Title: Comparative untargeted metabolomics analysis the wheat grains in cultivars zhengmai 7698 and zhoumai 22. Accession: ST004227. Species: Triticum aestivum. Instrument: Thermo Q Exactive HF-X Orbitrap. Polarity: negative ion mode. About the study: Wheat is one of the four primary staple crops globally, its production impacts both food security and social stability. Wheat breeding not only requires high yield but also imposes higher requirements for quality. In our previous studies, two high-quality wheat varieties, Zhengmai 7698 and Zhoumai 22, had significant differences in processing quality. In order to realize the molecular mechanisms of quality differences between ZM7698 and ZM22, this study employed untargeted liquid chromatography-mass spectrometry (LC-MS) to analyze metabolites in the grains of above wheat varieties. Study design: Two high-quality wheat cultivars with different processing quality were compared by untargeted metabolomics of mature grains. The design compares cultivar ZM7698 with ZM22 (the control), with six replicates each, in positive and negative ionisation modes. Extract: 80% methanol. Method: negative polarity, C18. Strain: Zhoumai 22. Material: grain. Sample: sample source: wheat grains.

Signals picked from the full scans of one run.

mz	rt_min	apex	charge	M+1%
272.089	2.01	7.9e6	1	11
344.032	2.01	2.0e6	-	-
426.024	2.01	1.4e6	-	-
404.043	2.02	2.1e6	1	14
359.996	2.02	1.3e6	-	-
520.086	2.03	1.6e6	1	22
129.018	2.04	9.7e6	-	-
159.029	2.04	3.9e6	-	-
133.050	2.06	3.3e6	-	-
203.019	2.11	8.5e6	1	9
249.055	2.11	1.9e6	1	14
225.002	2.11	1.3e6	-	-
191.029	2.12	3.9e6	1	6
148.043	2.12	1.9e6	-	-
357.086	2.15	1.7e6	1	19
130.050	2.18	3.5e6	-	-
190.967	2.18	1.6e6	-	-
331.028	2.18	1.4e6	1	13
204.087	2.22	6.5e6	1	9
213.001	2.22	5.9e6	-	-
280.989	2.22	5.9e6	-	-
289.937	2.22	3.0e6	-	-
112.011	2.22	2.6e6	1	16
232.988	2.22	1.7e6	-	-
427.011	2.22	6.5e6	1	14
259.007	2.22	4.7e6	1	10
235.046	2.22	1.4e6	-	-
435.958	2.23	2.0e6	1	45
248.978	2.23	1.3e6	-	-
310.969	2.24	3.0e6	1	11
134.046	2.24	2.6e6	-	-
234.984	2.24	2.0e6	1	9
561.167	2.24	1.3e6	1	20
406.032	2.25	3.0e6	-	-
448.993	2.25	2.1e6	1	14
274.972	2.25	2.0e6	-	-
420.993	2.25	1.6e6	1	12
290.088	2.26	1.8e6	-	-
191.043	2.26	1.5e6	-	-
190.973	2.27	2.9e6	-	-
217.035	2.27	1.7e6	-	-
190.881	2.28	1.3e6	-	-
130.050	2.32	3.8e6	-	-
288.120	2.32	1.8e6	1	10
160.061	2.33	3.2e6	1	7
137.023	2.33	3.6e6	-	-
133.050	2.33	3.4e6	1	6
141.018	2.34	1.7e6	-	-
130.050	2.38	4.6e6	1	6
196.022	2.38	3.1e6	1	7
151.025	2.39	4.0e6	1	5
168.066	2.39	1.3e6	-	-
172.061	2.44	1.9e6	1	8
279.039	2.46	8.7e6	1	12
289.068	2.46	4.2e6	1	12
330.120	2.46	2.9e6	1	14
141.018	2.46	1.6e6	-	-
311.050	2.46	1.4e6	1	11
359.073	2.48	1.7e6	1	13
172.962	2.57	1.6e6	-	-
182.991	2.58	7.4e6	1	6
252.997	2.58	3.1e6	-	-
611.145	2.58	2.2e6	1	24
244.962	2.58	1.5e6	-	-
335.135	2.58	1.4e6	1	15
231.015	2.60	1.5e6	-	-
255.012	2.62	1.7e6	1	9
164.835	2.65	1.6e6	-	-
160.841	2.66	5.1e6	1	3
223.028	2.75	1.5e6	1	10
170.045	2.78	2.1e6	1	8
257.028	2.81	1.5e6	-	-
260.024	2.82	1.9e6	-	-
200.971	2.83	1.6e6	-	-
185.006	2.84	2.7e6	-	-
206.988	2.84	2.3e6	-	-
377.086	2.88	2.9e6	-	-
180.066	2.90	6.7e6	-	-
248.054	2.91	2.5e6	1	11
137.023	3.02	3.3e6	-	-
134.046	3.03	5.3e6	-	-
132.867	3.04	3.3e6	-	-
178.977	3.04	3.2e6	-	-
132.867	3.08	3.5e6	-	-
141.018	3.21	1.8e6	-	-
265.093	3.23	1.4e6	-	-
134.046	3.32	7.1e6	-	-
645.189	3.36	1.6e6	-	-
134.046	3.37	8.1e6	-	-
143.034	3.37	3.2e6	-	-
132.867	3.40	3.3e6	-	-
227.067	3.42	1.8e6	1	10
263.044	3.42	1.5e6	-	-
273.073	3.44	1.5e6	-	-
141.018	3.45	1.7e6	-	-
130.086	3.50	2.6e6	1	7
312.095	3.51	7.5e6	1	12
141.018	3.51	1.8e6	-	-
266.090	3.52	1.6e6	-	-
302.066	3.53	4.8e6	1	11
143.034	3.53	4.1e6	-	-
141.018	3.55	1.8e6	-	-
143.034	3.56	4.5e6	-	-
141.018	3.63	1.7e6	-	-
143.034	3.64	4.8e6	1	7
137.023	3.64	3.2e6	-	-
205.035	3.74	3.7e6	-	-
206.972	3.74	2.3e6	-	-
141.018	3.77	1.8e6	-	-
137.023	3.78	3.2e6	-	-
132.867	3.83	3.7e6	-	-
141.018	3.98	1.7e6	-	-
161.045	3.99	3.1e6	-	-
132.867	4.06	3.9e6	-	-
134.864	4.07	4.1e6	-	-
190.928	4.07	3.8e6	-	-
136.862	4.07	1.3e6	-	-
146.938	4.08	1.3e6	-	-
267.073	4.11	2.1e6	-	-
282.085	4.14	7.5e6	-	-
132.867	4.16	3.9e6	-	-
132.867	4.18	4.1e6	-	-
141.018	4.18	1.6e6	-	-
207.931	4.19	1.9e6	-	-
132.867	4.23	3.9e6	-	-
661.184	4.24	2.1e6	1	28
182.045	4.28	6.6e6	1	9
138.055	4.28	2.0e6	-	-
132.867	4.29	3.9e6	-	-
141.018	4.33	1.6e6	-	-
162.982	4.35	1.3e6	-	-
132.867	4.44	3.5e6	-	-
146.960	4.44	1.7e6	-	-
141.018	4.44	1.6e6	-	-
198.936	4.50	5.1e6	1	2
158.978	4.50	2.6e6	-	-
141.018	4.50	1.5e6	-	-
164.927	4.52	1.4e6	-	-
180.973	4.59	4.1e6	-	-
235.926	4.59	3.6e6	1	5
344.099	4.59	1.5e6	1	12
141.018	4.59	1.4e6	-	-
347.098	4.60	2.1e6	1	19
411.060	4.61	3.8e6	1	16
334.077	4.62	2.5e6	-	-
215.056	4.63	1.4e6	-	-
645.189	4.64	4.1e6	1	27
153.019	4.64	1.5e6	1	10
205.035	4.65	2.1e6	1	8
325.107	4.67	2.2e6	1	13
207.077	4.67	2.1e6	1	11
142.050	4.68	6.7e6	1	7
241.035	4.68	2.7e6	1	11
257.078	4.68	2.2e6	1	14
641.194	4.68	2.2e6	1	24
263.017	4.68	1.4e6	-	-
144.066	4.69	5.2e6	1	6
153.055	4.69	1.5e6	-	-
197.045	4.69	1.3e6	-	-
147.065	4.70	3.8e6	1	8
157.011	4.70	1.8e6	-	-
345.050	4.71	2.8e6	1	14
144.044	4.73	8.5e6	1	6
309.120	4.73	5.6e6	-	-
350.088	4.73	4.1e6	1	18
204.087	4.74	5.5e6	1	9
833.258	4.74	3.1e6	1	43
333.081	4.74	1.4e6	-	-
761.174	4.75	9.5e6	1	27
283.068	4.75	5.5e6	1	12
301.093	4.75	2.4e6	-	-
723.168	4.75	2.0e6	-	-
724.117	4.75	2.0e6	1	48
715.167	4.75	1.9e6	1	29
855.239	4.75	1.7e6	1	37
829.162	4.75	1.6e6	1	32
729.163	4.75	1.4e6	1	39
205.071	4.75	1.3e6	-	-
141.018	4.75	1.3e6	-	-
331.067	4.76	9.3e6	1	17
647.180	4.76	8.8e6	1	33
265.093	4.76	7.6e6	1	11
709.152	4.76	5.4e6	1	29
683.157	4.76	4.9e6	1	33
131.034	4.76	4.2e6	1	6
1273.385	4.76	3.7e6	1	61
715.230	4.76	3.5e6	1	30
755.158	4.76	3.0e6	1	24
679.118	4.76	2.6e6	1	20
891.299	4.76	2.4e6	1	48
688.195	4.76	1.8e6	1	22
777.140	4.76	1.8e6	1	28
151.025	4.76	1.7e6	-	-
267.073	4.77	5.7e6	1	9
404.066	4.77	2.2e6	1	16
509.151	4.79	5.9e6	1	24
405.140	4.79	2.2e6	-	-
223.064	4.79	2.1e6	-	-
387.130	4.79	1.8e6	1	19
1281.415	4.79	1.6e6	1	67
691.186	4.80	5.1e6	1	25
417.140	4.80	4.4e6	1	15
531.134	4.80	3.4e6	1	24
499.123	4.80	2.6e6	1	24
115.039	4.80	2.3e6	-	-
791.185	4.80	1.6e6	1	29
332.146	4.80	1.6e6	-	-
677.191	4.80	1.5e6	1	27
345.094	4.81	6.9e6	1	16
459.172	4.81	4.2e6	-	-
413.167	4.81	4.0e6	1	19
359.110	4.81	2.3e6	1	15
232.082	4.81	1.5e6	-	-
493.156	4.82	4.6e6	1	23
173.045	4.82	4.3e6	1	8
377.109	4.82	3.1e6	1	16
449.142	4.82	1.4e6	1	25
385.117	4.83	2.3e6	1	16
299.077	4.83	1.4e6	-	-
173.081	4.84	2.9e6	-	-
170.045	4.85	1.4e6	-	-
485.188	4.86	5.7e6	1	22
397.135	4.86	5.7e6	1	17
440.081	4.86	5.7e6	1	20
439.182	4.86	4.5e6	1	22
205.017	4.86	1.4e6	-	-
249.062	4.87	1.9e6	-	-
296.100	4.87	1.9e6	-	-
323.135	4.89	8.7e6	1	16
355.076	4.89	2.0e6	-	-
122.024	4.89	1.7e6	-	-
331.115	4.89	1.5e6	-	-
363.091	4.90	9.2e6	1	11
277.060	4.90	5.2e6	1	11
175.061	4.90	4.6e6	1	9
225.040	4.90	2.3e6	-	-
160.976	4.90	1.4e6	-	-
411.060	4.90	1.4e6	-	-
317.086	4.91	1.7e6	-	-
222.077	4.92	1.8e6	-	-
139.003	4.92	1.3e6	-	-
335.135	4.93	3.5e6	1	16
144.991	4.93	2.8e6	-	-
248.960	4.93	2.1e6	-	-
343.104	4.93	2.0e6	-	-
242.943	4.94	2.3e6	-	-
117.055	4.94	2.3e6	-	-
373.115	4.95	3.0e6	1	16
165.055	4.95	2.9e6	-	-
337.114	4.95	1.4e6	-	-
282.990	4.96	3.3e6	1	10
367.125	4.97	6.0e6	1	16
225.088	4.97	2.8e6	-	-
327.112	4.97	2.3e6	-	-
352.089	4.97	2.1e6	-	-
331.104	4.98	5.0e6	1	17
245.114	4.98	1.7e6	-	-
491.141	4.99	3.9e6	1	22
161.045	5.00	4.6e6	1	9
395.065	5.00	3.6e6	1	15
769.242	5.00	3.2e6	1	35
294.030	5.00	3.1e6	1	12
351.131	5.00	1.6e6	-	-
147.044	5.00	1.5e6	-	-
300.047	5.00	1.4e6	-	-
396.127	5.00	1.3e6	-	-
329.088	5.01	3.7e6	1	13
521.151	5.01	3.1e6	1	22
326.125	5.01	1.3e6	-	-
300.110	5.02	7.8e6	1	14
343.116	5.02	7.0e6	1	14
494.141	5.02	2.2e6	-	-
389.122	5.02	2.2e6	-	-
322.092	5.02	1.8e6	-	-
431.156	5.02	1.7e6	-	-
385.083	5.03	5.8e6	1	18
365.098	5.03	2.0e6	-	-
219.077	5.03	1.3e6	-	-
196.061	5.04	3.7e6	-	-
441.162	5.04	2.4e6	1	20
357.090	5.04	2.0e6	-	-
407.065	5.04	1.6e6	-	-
479.177	5.04	1.4e6	-	-
419.169	5.04	1.3e6	-	-
382.101	5.05	5.2e6	1	16
448.144	5.05	5.0e6	1	17
629.170	5.05	2.1e6	-	-
276.062	5.06	2.7e6	-	-
169.009	5.06	1.6e6	-	-
335.077	5.06	1.6e6	-	-
146.081	5.07	9.3e6	1	7
666.190	5.07	6.9e6	1	28
472.145	5.07	4.1e6	1	25
459.197	5.07	3.6e6	1	20
354.078	5.07	3.0e6	-	-
403.125	5.07	2.9e6	1	16
240.085	5.07	2.3e6	-	-
302.056	5.07	1.7e6	-	-
308.073	5.07	1.5e6	-	-
437.215	5.07	1.3e6	-	-
153.019	5.08	6.0e6	1	10
359.066	5.08	4.9e6	1	14
523.293	5.08	3.3e6	1	30
398.109	5.08	1.6e6	-	-
109.028	5.08	1.4e6	-	-
299.081	5.08	1.4e6	-	-
184.061	5.09	4.9e6	-	-
347.096	5.09	3.4e6	-	-
212.056	5.09	2.0e6	-	-
139.003	5.09	1.6e6	-	-
381.141	5.10	8.4e6	1	18
366.106	5.10	4.4e6	1	16
681.226	5.10	1.5e6	-	-
449.128	5.10	1.3e6	-	-
353.099	5.11	4.1e6	1	14
493.064	5.11	2.9e6	-	-
535.167	5.11	2.7e6	-	-
189.076	5.11	2.6e6	-	-
296.015	5.11	1.5e6	-	-
150.031	5.11	1.5e6	-	-
162.055	5.11	1.3e6	-	-
146.024	5.12	9.5e6	1	8
144.045	5.12	8.3e6	-	-
211.061	5.12	4.9e6	1	15
134.060	5.12	4.2e6	-	-
651.215	5.12	3.9e6	1	32
197.045	5.12	3.7e6	-	-
274.033	5.12	3.6e6	1	16
637.199	5.12	1.6e6	1	32
202.108	5.12	1.5e6	-	-
387.115	5.13	6.3e6	-	-
233.103	5.13	4.9e6	1	12
289.131	5.13	3.3e6	-	-
381.215	5.13	3.1e6	1	20
379.161	5.13	3.0e6	-	-
291.146	5.13	1.8e6	-	-
279.135	5.13	1.7e6	-	-
483.154	5.13	1.4e6	-	-
490.158	5.13	1.3e6	-	-
252.013	5.13	1.3e6	-	-
192.066	5.13	1.3e6	-	-
379.125	5.14	5.4e6	1	18
311.081	5.14	5.1e6	1	14
621.204	5.14	4.0e6	1	26
232.083	5.14	3.9e6	-	-
289.120	5.14	2.3e6	-	-
187.061	5.14	2.2e6	-	-
254.065	5.14	1.6e6	-	-
716.323	5.14	1.6e6	1	32
289.072	5.14	1.5e6	-	-
119.049	5.14	1.3e6	-	-
488.141	5.15	7.9e6	1	21
241.072	5.15	6.8e6	1	12
503.162	5.15	5.7e6	-	-
507.172	5.15	3.9e6	1	25
549.166	5.15	3.6e6	1	36
487.146	5.15	2.1e6	-	-
323.099	5.15	2.0e6	-	-
258.098	5.15	1.9e6	-	-
640.112	5.15	1.8e6	-	-
195.030	5.15	1.4e6	-	-
543.150	5.15	1.4e6	-	-
134.024	5.16	6.6e6	-	-
319.141	5.16	3.0e6	-	-
321.156	5.16	2.8e6	-	-
307.130	5.16	2.1e6	-	-
526.118	5.16	1.9e6	-	-
108.044	5.16	1.4e6	-	-
474.119	5.17	3.7e6	-	-
801.247	5.17	3.2e6	1	36
342.112	5.17	2.0e6	-	-
149.024	5.17	2.0e6	-	-
371.135	5.17	1.7e6	-	-
352.104	5.17	1.6e6	-	-
411.151	5.17	1.3e6	-	-
361.114	5.17	1.3e6	-	-
134.046	5.18	3.0e6	-	-
201.124	5.18	1.6e6	-	-
463.182	5.18	1.6e6	-	-
210.040	5.19	5.1e6	-	-
187.108	5.19	3.5e6	-	-
475.146	5.19	3.2e6	1	28
203.056	5.19	2.6e6	-	-
259.130	5.19	2.3e6	-	-
283.050	5.19	2.0e6	-	-
423.091	5.19	1.8e6	-	-
136.039	5.19	1.8e6	-	-
463.128	5.19	1.6e6	-	-
360.094	5.20	9.0e6	1	16
339.058	5.20	7.3e6	1	13
457.172	5.20	4.6e6	1	20
227.140	5.20	4.4e6	-	-
472.103	5.20	4.1e6	1	47
597.220	5.20	3.3e6	-	-
409.077	5.20	2.9e6	-	-
730.209	5.20	2.7e6	1	39
463.146	5.20	2.1e6	-	-
377.086	5.20	1.8e6	-	-
382.075	5.20	1.4e6	-	-
247.119	5.20	1.3e6	-	-
